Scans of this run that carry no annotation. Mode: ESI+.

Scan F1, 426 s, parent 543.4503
337.1053 | 1000; 534.8791 | 918; 535.8849 | 591; 535.3849 | 563; 537.3590 | 545; 437.2712 | 464; 436.7724 | 400; 133.0820 | 373; 498.4820 | 354; 155.0970 | 264; 492.8604 | 264; 233.0714 | 255; 484.3516 | 255; 519.5005 | 245

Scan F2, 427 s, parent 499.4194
490.8569 | 1000; 491.3594 | 518; 493.3353 | 465; 493.8414 | 302; 491.8542 | 210; 144.0755 | 147; 133.0826 | 137; 395.7280 | 114; 384.2442 | 98; 392.7446 | 92; 393.2499 | 88; 333.1865 | 86; 261.1076 | 82; 497.3379 | 78

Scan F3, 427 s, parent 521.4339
512.8695 | 1000; 513.3751 | 779; 515.3446 | 464; 133.0849 | 307; 519.8647 | 291; 470.3467 | 283; 515.8469 | 283; 519.3187 | 244; 345.2209 | 228; 513.8743 | 228; 406.8645 | 220; 359.2212 | 212; 164.1064 | 205; 455.2139 | 205

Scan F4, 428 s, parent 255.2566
219.2110 | 1000; 153.1268 | 347; 237.2218 | 296; 149.1331 | 274; 121.1008 | 225; 167.1433 | 196; 139.1124 | 170; 111.0774 | 168; 163.1487 | 166; 123.1138 | 159; 135.1162 | 157; 181.1588 | 157; 125.0966 | 155; 220.2137 | 146

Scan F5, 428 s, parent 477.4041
468.8441 | 1000; 469.3452 | 568; 471.3229 | 246; 469.8476 | 152; 133.0850 | 132; 471.8220 | 113; 327.7614 | 111; 460.8311 | 107; 197.2301 | 103; 472.3276 | 96; 362.7233 | 88; 177.1103 | 83; 460.3301 | 75; 398.1327 | 68

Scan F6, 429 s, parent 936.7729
919.6542 | 1000; 731.8799 | 968; 261.1082 | 839; 698.0845 | 839; 233.1293 | 806; 130.0686 | 774; 142.9393 | 774; 411.3609 | 742; 806.3665 | 742; 933.5820 | 742; 103.0776 | 710; 131.0682 | 710; 219.1260 | 710; 345.0293 | 710

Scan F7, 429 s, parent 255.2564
219.2099 | 1000; 149.1332 | 583; 237.2227 | 558; 139.1107 | 547; 135.1154 | 515; 137.1323 | 301; 185.1539 | 301; 125.1004 | 268; 163.1491 | 268; 167.1406 | 246; 121.1005 | 235; 107.0859 | 210; 220.2119 | 210; 111.0810 | 207

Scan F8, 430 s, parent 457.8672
447.3279 | 1000; 449.3104 | 794; 446.8285 | 652; 449.8130 | 559; 456.3524 | 456; 450.3072 | 309; 340.2026 | 279; 455.3468 | 279; 177.1158 | 270; 254.1435 | 250; 349.2276 | 230; 455.8488 | 221; 351.2031 | 211; 447.8317 | 211

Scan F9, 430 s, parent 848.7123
831.5983 | 1000; 832.6138 | 709; 133.0821 | 444; 285.2838 | 411; 265.1624 | 252; 833.6214 | 225; 442.1328 | 212; 782.1313 | 205; 113.0584 | 199; 845.5582 | 199; 397.2505 | 192; 641.6537 | 192; 846.5146 | 192; 177.1147 | 185

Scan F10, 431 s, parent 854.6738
850.6340 | 1000; 177.1182 | 621; 851.6233 | 494; 603.3113 | 414; 834.6201 | 345; 127.0745 | 287; 168.1091 | 287; 205.1375 | 287; 208.1415 | 276; 474.0884 | 276; 850.3697 | 276; 287.1406 | 264; 319.1981 | 264; 267.1931 | 253

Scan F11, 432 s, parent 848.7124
831.6050 | 1000; 329.3137 | 821; 832.6143 | 744; 833.6229 | 744; 133.0863 | 718; 808.0089 | 718; 809.0051 | 692; 325.6997 | 641; 831.3893 | 641; 294.1840 | 616; 297.1796 | 616; 325.1366 | 616; 453.1503 | 616; 609.5151 | 616

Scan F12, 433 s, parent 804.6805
311.1893 | 1000; 293.1764 | 375; 548.4060 | 290; 787.5627 | 290; 547.4052 | 263; 133.0863 | 257; 329.2002 | 257; 788.5767 | 257; 551.3736 | 244; 294.1792 | 197; 459.2871 | 197; 293.2168 | 191; 215.0334 | 178; 506.8276 | 171

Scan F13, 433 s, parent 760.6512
743.5467 | 1000; 744.5465 | 779; 329.3093 | 279; 133.0869 | 181; 397.2375 | 181; 547.3306 | 177; 758.3978 | 177; 221.1378 | 164; 285.2803 | 164; 745.5711 | 164; 309.1913 | 146; 757.4836 | 137; 307.9352 | 133; 436.2991 | 128

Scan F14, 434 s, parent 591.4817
411.3618 | 1000; 412.3645 | 365; 413.3690 | 119; 429.3701 | 99; 430.3747 | 52; 117.0679 | 33

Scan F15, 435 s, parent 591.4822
411.3608 | 1000; 412.3671 | 297; 429.3686 | 185; 413.3656 | 85; 121.0970 | 67; 330.9886 | 57; 107.0524 | 53; 109.0986 | 51; 159.0665 | 49; 308.6858 | 49; 426.2569 | 49; 572.5644 | 49; 245.1412 | 47; 299.2122 | 47

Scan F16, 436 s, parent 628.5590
611.4707 | 1000; 133.0856 | 443; 612.4814 | 425; 479.3869 | 224; 177.1128 | 207; 265.1625 | 190; 285.2771 | 184; 329.3123 | 178; 330.3054 | 161; 97.1006 | 155; 371.2304 | 155; 580.2597 | 150; 125.1308 | 144; 117.0550 | 138

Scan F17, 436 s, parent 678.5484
365.1351 | 1000; 337.1052 | 683; 366.1405 | 154; 338.1086 | 79; 368.1432 | 63; 396.2661 | 46; 285.8549 | 44; 339.1100 | 44; 409.3026 | 44; 676.9752 | 44; 115.0779 | 42; 355.2677 | 40; 492.9357 | 40; 568.6793 | 40

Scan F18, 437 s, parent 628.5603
611.4726 | 1000; 612.4749 | 233; 133.0865 | 227; 177.1110 | 167; 285.2762 | 147; 221.1360 | 115; 329.3033 | 111; 415.2562 | 111; 613.4764 | 65; 265.1638 | 54; 523.4177 | 54; 309.1881 | 46; 371.2238 | 40; 391.3430 | 40

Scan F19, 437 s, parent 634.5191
337.1065 | 1000; 631.5082 | 640; 550.1976 | 547; 125.9786 | 422; 221.1378 | 422; 283.2622 | 406; 210.0448 | 391; 632.0049 | 391; 155.1045 | 359; 503.2484 | 344; 118.0963 | 328; 355.2489 | 328; 150.0088 | 312; 254.1478 | 312

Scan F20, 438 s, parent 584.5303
567.4453 | 1000; 568.4448 | 327; 371.2297 | 222; 329.3079 | 182; 133.0861 | 126; 177.1129 | 126; 372.2342 | 97; 285.2788 | 92; 221.1369 | 88; 265.1656 | 86; 267.1583 | 73; 569.4550 | 62; 373.3335 | 61; 479.3949 | 51

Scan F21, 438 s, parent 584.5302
567.4460 | 1000; 568.4513 | 322; 177.1115 | 282; 133.0864 | 234; 285.2778 | 234; 371.2284 | 182; 329.3041 | 161; 265.1611 | 129; 569.4456 | 124; 221.1370 | 84; 570.4524 | 53; 479.3831 | 52; 353.2195 | 50; 241.2569 | 49

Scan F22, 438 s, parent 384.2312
272.0689 | 1000; 273.0737 | 600; 355.1814 | 355; 318.1615 | 336; 251.0933 | 291; 339.1924 | 264; 289.2265 | 255; 251.1863 | 236; 278.0757 | 236; 105.0308 | 227; 173.0116 | 227; 246.8751 | 227; 253.1534 | 227; 176.9912 | 218

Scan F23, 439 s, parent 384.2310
272.0671 | 1000; 228.0798 | 112; 273.0713 | 109; 319.1620 | 105; 252.0914 | 99; 301.1488 | 99; 314.8612 | 92; 297.1761 | 89; 317.1606 | 89; 368.6545 | 89; 161.1297 | 86; 143.9776 | 79; 303.1355 | 79; 197.0764 | 76

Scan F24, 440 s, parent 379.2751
250.0864 | 1000; 232.0746 | 343; 251.0892 | 192; 203.0718 | 173; 204.0794 | 155; 177.0687 | 69; 205.0798 | 52; 233.0793 | 43; 252.0943 | 39; 105.0339 | 35; 178.0754 | 33

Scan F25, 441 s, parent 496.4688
479.3943 | 1000; 480.3978 | 347; 283.1746 | 276; 133.0845 | 257; 177.1118 | 173; 285.2780 | 156; 329.3048 | 78; 435.3687 | 56; 221.1374 | 55; 481.4034 | 52; 391.3450 | 47; 197.2249 | 40; 239.1548 | 38; 265.1642 | 35

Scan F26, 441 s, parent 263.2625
261.1103 | 1000; 245.2266 | 198; 109.1020 | 181; 163.1425 | 101; 187.1423 | 97; 230.0850 | 97; 169.0385 | 93; 244.2322 | 93; 111.0798 | 89; 185.8118 | 89; 147.1151 | 85; 209.1639 | 85; 131.0841 | 77; 137.1326 | 77

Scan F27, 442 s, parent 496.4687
479.3927 | 1000; 480.3987 | 273; 133.0847 | 193; 283.1745 | 155; 329.3032 | 131; 285.2788 | 127; 177.1151 | 104; 413.3232 | 71; 286.2842 | 65; 221.1378 | 62; 241.2545 | 59; 435.3727 | 58; 261.1106 | 56; 265.1657 | 55

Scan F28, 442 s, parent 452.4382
435.3682 | 1000; 239.1483 | 357; 436.3695 | 300; 133.0867 | 162; 177.1125 | 106; 240.1563 | 93; 285.2804 | 83; 151.0961 | 82; 413.3763 | 72; 145.1059 | 61; 141.1134 | 56; 221.1412 | 56; 391.3392 | 56; 286.2891 | 54

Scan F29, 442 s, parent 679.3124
365.1349 | 1000; 337.1042 | 495; 366.1381 | 307; 338.1068 | 155; 339.1075 | 122; 281.7383 | 64; 323.8686 | 62; 537.1885 | 53; 91.0516 | 49; 404.2177 | 49; 220.8806 | 48; 368.1408 | 48; 133.0870 | 46; 466.2890 | 44

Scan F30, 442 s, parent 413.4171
395.3681 | 1000; 107.0886 | 583; 240.0746 | 583; 411.3606 | 542; 91.0554 | 521; 147.1176 | 500; 197.1350 | 500; 371.0866 | 500; 106.0524 | 479; 396.3603 | 479; 215.1413 | 458; 326.1842 | 458; 121.0992 | 438; 163.1120 | 438

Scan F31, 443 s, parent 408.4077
391.3420 | 1000; 195.1217 | 437; 133.0864 | 289; 392.3438 | 198; 177.1109 | 181; 196.1245 | 144; 285.2794 | 87; 241.2553 | 80; 286.2826 | 66; 347.3131 | 55; 91.0566 | 48; 391.1901 | 44; 114.1349 | 42; 359.2477 | 38

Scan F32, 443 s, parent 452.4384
435.3681 | 1000; 436.3726 | 425; 239.1471 | 244; 133.0870 | 201; 329.3025 | 167; 177.1144 | 127; 134.0892 | 114; 285.2801 | 114; 437.3679 | 107; 433.2102 | 94; 153.1224 | 90; 125.1298 | 87; 105.0694 | 84; 111.1238 | 84

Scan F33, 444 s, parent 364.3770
347.3142 | 1000; 151.0976 | 606; 348.3081 | 379; 133.0835 | 311; 285.2770 | 235; 105.0358 | 220; 107.0742 | 220; 243.0999 | 212; 227.1269 | 197; 197.2204 | 189; 237.1844 | 189; 163.0790 | 174; 127.1489 | 167; 163.9053 | 167

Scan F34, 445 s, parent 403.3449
171.1380 | 1000; 172.1410 | 195; 401.4183 | 107; 385.3477 | 73; 115.0587 | 62; 173.1503 | 60; 315.0519 | 60; 119.0165 | 57; 276.1628 | 57; 327.1978 | 57; 187.0009 | 55; 191.0632 | 55; 197.0039 | 55; 350.9636 | 55

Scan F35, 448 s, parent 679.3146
365.1347 | 1000; 337.1049 | 760; 366.1409 | 474; 338.1108 | 202; 457.3432 | 99; 571.6324 | 87; 112.0879 | 83; 432.7553 | 80; 323.2213 | 70; 367.1386 | 70; 383.1487 | 70; 533.3521 | 70; 536.0693 | 70; 107.9710 | 67

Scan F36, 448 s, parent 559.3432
455.3384 | 1000; 142.9374 | 836; 391.2859 | 731; 557.3834 | 701; 243.1157 | 642; 325.2071 | 582; 456.3367 | 567; 480.4273 | 552; 439.3374 | 537; 310.2843 | 522; 307.3004 | 448; 541.4182 | 418; 418.2327 | 403; 530.3302 | 403

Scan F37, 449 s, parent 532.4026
435.3677 | 1000; 452.3899 | 608; 436.3697 | 276; 239.1451 | 168; 453.3946 | 119; 164.1140 | 98; 195.2246 | 94; 133.0911 | 91; 482.0048 | 91; 403.2349 | 87; 149.0484 | 84; 452.5113 | 84; 241.2498 | 80; 371.2590 | 80

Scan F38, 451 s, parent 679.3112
365.1352 | 1000; 337.1055 | 641; 366.1402 | 308; 637.3069 | 151; 338.1071 | 90; 425.3911 | 82; 367.1478 | 79; 305.8695 | 69; 317.1303 | 69; 339.1104 | 69; 339.2107 | 69; 271.7592 | 67; 299.2569 | 67; 309.2799 | 67

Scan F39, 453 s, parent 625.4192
545.4016 | 1000; 546.4057 | 631; 547.4015 | 113; 233.1808 | 99; 548.4047 | 86; 541.4367 | 78; 166.0915 | 52; 417.2574 | 50; 466.8259 | 50; 129.0501 | 48; 295.6973 | 46; 369.1205 | 46; 444.7707 | 46; 501.3537 | 46

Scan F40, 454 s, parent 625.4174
545.4013 | 1000; 546.4020 | 462; 283.2624 | 140; 547.4052 | 123; 623.6996 | 93; 281.1779 | 86; 609.4572 | 80; 159.0667 | 76; 625.4189 | 76; 102.0646 | 73; 141.0698 | 73; 273.2001 | 73; 508.9290 | 73; 211.0488 | 70

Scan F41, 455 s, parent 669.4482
589.4265 | 1000; 283.2624 | 481; 590.4310 | 181; 284.2621 | 115; 585.4727 | 110; 246.9314 | 93; 233.1686 | 91; 163.0790 | 80; 229.1510 | 77; 545.4057 | 77; 179.0951 | 71; 212.1363 | 71; 391.1884 | 71; 529.3553 | 71

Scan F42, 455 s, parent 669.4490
589.4257 | 1000; 590.4321 | 545; 283.2617 | 233; 337.0974 | 150; 591.4309 | 135; 585.4771 | 128; 653.4948 | 128; 175.1391 | 105; 133.0860 | 98; 150.0575 | 94; 232.1344 | 94; 285.2669 | 94; 295.6972 | 90; 109.1041 | 86

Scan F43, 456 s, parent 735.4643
615.4440 | 1000; 616.4436 | 587; 634.4606 | 438; 647.3299 | 290; 635.4539 | 264; 133.0847 | 232; 195.0603 | 226; 330.2151 | 193; 636.4767 | 193; 571.4303 | 187; 113.0605 | 181; 287.1844 | 181; 633.4492 | 181; 655.4267 | 174

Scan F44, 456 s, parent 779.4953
659.4692 | 1000; 678.4849 | 796; 660.4697 | 741; 677.4763 | 407; 679.4938 | 315; 671.9099 | 287; 699.5325 | 278; 221.0729 | 241; 413.2988 | 241; 332.2271 | 232; 571.4198 | 232; 777.5057 | 232; 199.1000 | 213; 339.2732 | 204

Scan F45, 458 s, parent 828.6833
309.2789 | 1000; 811.5759 | 242; 310.2799 | 172; 825.9769 | 154; 173.1537 | 135; 136.1216 | 130; 812.5797 | 130; 825.4683 | 130; 471.9348 | 116; 312.2733 | 112; 569.5300 | 112; 232.2071 | 107; 240.1547 | 107; 265.2497 | 107

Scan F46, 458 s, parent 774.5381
677.4823 | 1000; 678.4805 | 296; 679.4879 | 101; 659.4817 | 57; 117.0658 | 47; 349.2384 | 47; 175.1391 | 45; 196.1396 | 45; 311.3078 | 45; 373.0963 | 45; 247.1407 | 43; 337.2069 | 43; 390.1705 | 43; 522.0611 | 43

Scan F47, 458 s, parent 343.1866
163.0758 | 1000; 105.0321 | 313; 261.2173 | 119; 301.2094 | 114; 106.0336 | 111; 164.0789 | 93; 331.2116 | 88; 255.1567 | 69; 149.0945 | 64; 311.3113 | 64; 159.8702 | 61; 259.2543 | 61; 313.2094 | 61; 333.2316 | 61

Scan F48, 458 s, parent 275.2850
257.2487 | 1000; 258.2483 | 256; 109.1062 | 99; 196.1758 | 64; 103.0840 | 62; 131.1023 | 62; 215.1966 | 62; 221.0491 | 62; 237.2241 | 62; 175.1496 | 59; 202.1723 | 59; 221.1437 | 57; 259.2639 | 57; 95.0891 | 54

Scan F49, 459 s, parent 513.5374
239.2370 | 1000; 257.2469 | 987; 240.2410 | 252; 275.2600 | 136; 221.2262 | 135; 109.0996 | 132; 137.1302 | 130; 123.1171 | 111; 258.2530 | 104; 141.1673 | 75; 481.4155 | 66; 510.3520 | 51; 347.2334 | 50; 218.9698 | 43

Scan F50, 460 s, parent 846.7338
173.1539 | 1000; 115.1098 | 960; 295.1953 | 900; 289.2395 | 740; 829.6005 | 640; 331.2187 | 540; 411.9334 | 540; 358.9197 | 520; 505.3379 | 520; 552.4617 | 520; 840.4143 | 500; 142.9369 | 480; 347.2705 | 480; 453.2221 | 480

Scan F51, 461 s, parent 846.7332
231.1953 | 1000; 173.1571 | 539; 289.2363 | 474; 830.6281 | 408; 233.1736 | 355; 117.0958 | 342; 829.6251 | 342; 275.9247 | 329; 283.2621 | 316; 115.1077 | 303; 297.9409 | 303; 820.3379 | 303; 290.2336 | 290; 503.3641 | 290

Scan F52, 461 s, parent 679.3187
365.1368 | 1000; 337.1062 | 574; 366.1391 | 304; 338.1062 | 172; 367.1393 | 93; 339.1117 | 89; 560.6281 | 58; 155.1069 | 52; 265.1622 | 52; 314.2792 | 52; 365.3139 | 52; 507.2661 | 52; 173.1528 | 50; 175.1325 | 50

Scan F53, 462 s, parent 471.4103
453.3354 | 1000; 261.1169 | 977; 127.0723 | 667; 430.2441 | 619; 192.1751 | 572; 195.0857 | 572; 245.1911 | 572; 177.0812 | 548; 213.1628 | 548; 373.2769 | 548; 456.2496 | 548; 125.0542 | 524; 149.1334 | 524; 357.2643 | 524

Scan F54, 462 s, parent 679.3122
365.1370 | 1000; 337.1074 | 458; 366.1390 | 162; 338.1061 | 139; 309.2759 | 60; 367.1407 | 49; 403.2430 | 42; 212.1305 | 36; 121.0095 | 34; 291.8633 | 34; 364.8393 | 32; 175.1256 | 31

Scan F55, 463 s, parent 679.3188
365.1352 | 1000; 337.1051 | 645; 366.1398 | 338; 338.1067 | 177; 367.1435 | 79; 133.0865 | 57; 339.1139 | 55; 261.1147 | 46; 314.6850 | 43; 385.0388 | 42; 364.0347 | 40; 410.3493 | 40; 204.7761 | 39; 229.1361 | 39

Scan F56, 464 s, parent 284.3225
123.1155 | 1000; 125.1342 | 641; 135.1152 | 562; 247.2422 | 453; 121.1048 | 438; 265.2484 | 422; 140.1174 | 406; 267.0484 | 406; 91.0573 | 391; 125.0942 | 391; 209.1898 | 375; 94.9748 | 359; 100.0499 | 344; 139.1142 | 344

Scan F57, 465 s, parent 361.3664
163.0756 | 1000; 105.0334 | 239; 164.0784 | 164; 149.0605 | 40; 339.2235 | 36; 177.1579 | 34; 151.0993 | 32; 187.0444 | 32; 318.2184 | 32; 263.1942 | 31; 359.2664 | 31

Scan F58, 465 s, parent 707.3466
365.1343 | 1000; 366.1397 | 294; 329.2258 | 104; 144.0898 | 97; 369.4377 | 94; 704.4554 | 94; 102.0687 | 87; 213.1192 | 87; 183.1006 | 78; 262.1920 | 78; 368.1508 | 78; 422.3089 | 78; 166.1223 | 74; 681.4265 | 74

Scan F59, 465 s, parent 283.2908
247.2425 | 1000; 135.1155 | 421; 191.1790 | 340; 125.0936 | 294; 149.1315 | 271; 163.1469 | 259; 265.2517 | 259; 177.1619 | 246; 121.0994 | 226; 153.1271 | 221; 181.1583 | 188; 139.1122 | 180; 195.1724 | 157; 109.1003 | 135

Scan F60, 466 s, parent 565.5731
265.2515 | 1000; 283.2647 | 480; 247.2420 | 312; 266.2574 | 227; 547.5121 | 181; 248.2477 | 165; 529.5026 | 159; 152.1545 | 153; 284.2697 | 153; 181.1606 | 143; 530.5042 | 125; 563.4232 | 122; 523.4368 | 112; 309.2800 | 97

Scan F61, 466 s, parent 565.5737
265.2527 | 1000; 283.2614 | 599; 266.2566 | 353; 529.4932 | 204; 284.2654 | 197; 247.2449 | 190; 135.1167 | 141; 547.5111 | 123; 121.1012 | 119; 327.2014 | 112; 248.2424 | 104; 163.1451 | 100; 127.1530 | 97; 109.1042 | 93

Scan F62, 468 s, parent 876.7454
859.6417 | 1000; 473.2618 | 281; 232.1344 | 271; 215.1763 | 261; 282.7437 | 261; 221.1349 | 240; 811.5462 | 219; 175.0997 | 208; 177.1173 | 208; 240.1516 | 208; 309.1890 | 208; 623.3372 | 208; 639.5098 | 208; 873.7263 | 208

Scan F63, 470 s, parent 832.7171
815.6129 | 1000; 337.1025 | 299; 365.1338 | 256; 353.2506 | 248; 517.3657 | 214; 791.4622 | 214; 830.5466 | 214; 275.1393 | 205; 159.0743 | 197; 247.9323 | 197; 277.2476 | 197; 514.8989 | 197; 816.6296 | 197; 797.5430 | 188

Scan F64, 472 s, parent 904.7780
173.1516 | 1000; 347.2724 | 818; 887.6626 | 705; 108.0889 | 614; 443.8068 | 614; 245.1880 | 545; 225.1266 | 523; 291.7343 | 523; 489.2126 | 523; 893.5561 | 523; 95.0834 | 500; 231.1937 | 477; 260.0650 | 477; 344.1837 | 477

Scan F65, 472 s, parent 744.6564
133.0872 | 1000; 727.5551 | 979; 728.5535 | 813; 237.1262 | 729; 464.1234 | 687; 269.2576 | 625; 117.0911 | 604; 177.1109 | 604; 337.1050 | 604; 124.0800 | 562; 647.4720 | 562; 314.9424 | 542; 111.1196 | 521; 157.1270 | 521

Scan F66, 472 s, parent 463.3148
383.3133 | 1000; 384.3162 | 242; 233.1687 | 121; 109.1021 | 117; 117.0959 | 103; 185.1331 | 103; 187.0635 | 103; 337.0887 | 92; 369.3536 | 84; 371.2552 | 84; 149.0994 | 81; 455.7359 | 81; 175.1299 | 77; 215.1413 | 77

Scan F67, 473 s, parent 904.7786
231.1951 | 1000; 888.6849 | 395; 174.1511 | 384; 249.2112 | 326; 289.2231 | 326; 309.2204 | 302; 115.1120 | 291; 203.1403 | 268; 116.1125 | 256; 173.1555 | 256; 217.1850 | 256; 337.1010 | 256; 347.2816 | 256; 547.3282 | 256

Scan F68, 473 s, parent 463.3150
383.3116 | 1000; 384.3162 | 274; 286.7632 | 91; 381.0421 | 88; 214.1479 | 85; 460.3443 | 85; 365.0366 | 82; 442.7308 | 82; 159.1445 | 75; 420.0929 | 75; 347.2891 | 72; 185.1321 | 69; 285.0755 | 69; 431.2798 | 69

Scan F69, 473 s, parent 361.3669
163.0756 | 1000; 105.0333 | 347; 164.0784 | 182; 342.1945 | 57; 241.1355 | 36; 358.2269 | 35; 106.0408 | 33; 165.0834 | 33; 171.0296 | 33; 228.9042 | 33; 250.1632 | 33; 276.8999 | 33

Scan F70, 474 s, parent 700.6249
683.5339 | 1000; 684.5293 | 357; 221.1414 | 251; 313.3084 | 234; 685.5311 | 205; 133.0844 | 199; 377.2440 | 187; 135.0889 | 181; 415.2492 | 181; 459.2805 | 175; 163.0789 | 164; 419.0381 | 164; 109.0646 | 152; 317.7006 | 146

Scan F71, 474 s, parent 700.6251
683.5330 | 1000; 684.5258 | 300; 133.0864 | 287; 337.1062 | 190; 685.5215 | 187; 459.2689 | 171; 309.1888 | 148; 177.1147 | 135; 353.2108 | 119; 146.0919 | 113; 313.3050 | 110; 269.2868 | 103; 639.5029 | 97; 105.0361 | 94

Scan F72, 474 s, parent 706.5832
365.1351 | 1000; 366.1361 | 274; 703.5648 | 184; 337.1077 | 101; 487.2790 | 101; 704.5657 | 87; 702.5732 | 81; 666.3134 | 78; 146.0895 | 73; 155.0846 | 70; 167.0974 | 70; 283.2520 | 70; 254.1476 | 64; 296.2615 | 64

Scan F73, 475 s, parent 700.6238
683.5233 | 1000; 684.5308 | 614; 459.2910 | 511; 313.3120 | 477; 163.0730 | 432; 177.1075 | 398; 265.1654 | 398; 117.0909 | 386; 337.1036 | 341; 344.1613 | 330; 340.2220 | 318; 256.1644 | 307; 105.0286 | 295; 115.0735 | 261

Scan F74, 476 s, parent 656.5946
639.5034 | 1000; 640.5053 | 404; 177.1124 | 246; 313.3055 | 170; 133.0853 | 161; 265.1614 | 156; 415.2560 | 139; 357.3359 | 123; 221.1370 | 87; 347.2214 | 87; 339.1045 | 80; 642.5065 | 80; 118.1006 | 73; 365.2206 | 73

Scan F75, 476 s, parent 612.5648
595.4762 | 1000; 177.1084 | 317; 596.4813 | 311; 313.3116 | 218; 597.4844 | 185; 221.1356 | 171; 371.2250 | 157; 357.3382 | 132; 269.2887 | 121; 353.2147 | 102; 372.2271 | 91; 263.1554 | 74; 551.4481 | 72; 183.2082 | 69

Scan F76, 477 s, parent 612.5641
595.4763 | 1000; 596.4827 | 402; 371.2267 | 229; 133.0858 | 214; 357.3311 | 197; 313.3121 | 122; 177.1144 | 110; 265.1664 | 82; 221.1394 | 74; 597.4832 | 71; 507.4226 | 59; 353.2132 | 49; 464.3950 | 42; 551.4498 | 40

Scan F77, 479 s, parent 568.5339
551.4509 | 1000; 327.2019 | 342; 552.4575 | 316; 177.1124 | 130; 133.0865 | 127; 313.3087 | 96; 553.4568 | 96; 221.1367 | 90; 357.3357 | 75; 225.2573 | 61; 314.3114 | 44; 269.2817 | 43; 265.1698 | 41; 328.2005 | 34

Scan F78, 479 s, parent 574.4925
337.1029 | 1000; 261.1064 | 861; 365.1370 | 683; 338.1015 | 366; 391.8492 | 267; 493.4343 | 267; 135.1189 | 238; 201.0965 | 238; 185.1158 | 228; 301.2205 | 228; 280.2350 | 218; 440.9626 | 208; 530.0002 | 208; 255.0073 | 198

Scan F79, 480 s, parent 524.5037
507.4246 | 1000; 508.4274 | 289; 283.1749 | 172; 313.3084 | 146; 133.0854 | 104; 177.1121 | 96; 509.4304 | 70; 221.1394 | 51; 357.3339 | 40; 284.1779 | 38; 117.0923 | 38; 195.1250 | 33; 239.1478 | 31

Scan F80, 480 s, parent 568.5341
551.4520 | 1000; 552.4529 | 356; 357.3359 | 271; 327.2009 | 239; 313.3095 | 223; 177.1092 | 215; 265.1644 | 190; 133.0858 | 178; 553.4547 | 162; 221.1342 | 130; 97.0967 | 105; 161.1170 | 97; 243.1404 | 97; 269.2731 | 97

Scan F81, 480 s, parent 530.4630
450.4183 | 1000; 239.1481 | 961; 107.9689 | 923; 239.1696 | 923; 365.1392 | 923; 477.7492 | 884; 481.8475 | 846; 221.1407 | 807; 251.1957 | 807; 243.1528 | 769; 425.3377 | 769; 216.9532 | 731; 434.7221 | 731; 514.4006 | 692

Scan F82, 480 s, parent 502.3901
405.3572 | 1000; 406.3618 | 329; 195.1232 | 135; 499.3795 | 80; 97.0673 | 73; 177.1021 | 73; 190.9971 | 69; 337.1119 | 69; 405.8983 | 69; 422.3788 | 66; 454.0775 | 66; 261.1210 | 55; 365.1332 | 52; 407.3588 | 52

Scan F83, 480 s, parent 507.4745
427.3361 | 1000; 428.3458 | 243; 221.1354 | 192; 133.0849 | 123; 337.1045 | 98; 485.8011 | 91; 483.8135 | 88; 313.3078 | 85; 225.2606 | 82; 203.1857 | 79; 280.1518 | 79; 117.0937 | 76; 309.1889 | 76; 125.1319 | 69

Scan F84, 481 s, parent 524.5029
507.4234 | 1000; 508.4300 | 473; 313.3077 | 213; 283.1755 | 205; 177.1129 | 202; 133.0850 | 187; 509.4293 | 92; 178.1120 | 85; 419.3777 | 81; 358.3421 | 75; 443.3210 | 73; 221.1377 | 66; 269.2842 | 66; 357.3354 | 61

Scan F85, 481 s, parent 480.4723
463.4004 | 1000; 464.4025 | 337; 133.0852 | 203; 239.1507 | 197; 313.3065 | 91; 177.1113 | 85; 221.1403 | 65; 240.1504 | 60; 463.2713 | 53; 178.1156 | 49; 225.2585 | 49; 419.3771 | 38; 466.3952 | 34; 465.4062 | 31

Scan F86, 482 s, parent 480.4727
463.3997 | 1000; 464.4011 | 323; 239.1486 | 293; 133.0865 | 128; 313.3108 | 90; 357.3358 | 83; 465.4002 | 75; 195.1206 | 70; 221.1382 | 59; 225.2570 | 57; 151.0966 | 56; 177.1129 | 50; 240.1499 | 48; 419.3702 | 41

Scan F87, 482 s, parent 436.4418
419.3744 | 1000; 195.1230 | 431; 420.3784 | 226; 133.0866 | 148; 177.1122 | 106; 196.1253 | 78; 421.3819 | 76; 269.2834 | 57; 151.0999 | 48; 313.3123 | 47; 140.0939 | 35; 167.0128 | 34; 227.2405 | 33; 344.6967 | 33

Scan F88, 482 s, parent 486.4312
405.3586 | 1000; 406.3591 | 846; 179.1165 | 641; 129.9846 | 615; 173.1556 | 615; 282.2760 | 615; 441.3348 | 590; 464.2991 | 564; 313.2897 | 538; 463.2244 | 538; 193.0831 | 513; 246.1541 | 513; 466.4223 | 513; 483.3954 | 513

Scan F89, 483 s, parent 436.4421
419.3719 | 1000; 195.1222 | 292; 133.0839 | 249; 420.3759 | 231; 196.1254 | 97; 151.0968 | 71; 177.1125 | 63; 421.3834 | 59; 313.3069 | 44; 421.3521 | 43; 225.2630 | 42; 351.2617 | 42; 141.1715 | 35; 127.1475 | 33

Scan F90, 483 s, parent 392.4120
151.0964 | 1000; 375.3457 | 862; 376.3510 | 378; 133.0861 | 220; 155.1778 | 121; 313.3137 | 113; 314.3108 | 93; 225.2570 | 85; 164.1447 | 76; 353.2052 | 73; 111.1166 | 71; 152.1019 | 71; 109.1063 | 68; 149.0291 | 68

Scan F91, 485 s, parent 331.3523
149.0596 | 1000; 105.0338 | 262; 150.0630 | 212; 295.1881 | 104; 125.1276 | 61; 196.9369 | 61; 95.0931 | 59; 309.7138 | 57; 106.0398 | 54; 296.1952 | 54; 107.0701 | 50; 137.9207 | 50; 255.1473 | 47; 107.0372 | 45

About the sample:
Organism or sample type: Homo sapiens
MS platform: maXis
Material: skin swab
Project: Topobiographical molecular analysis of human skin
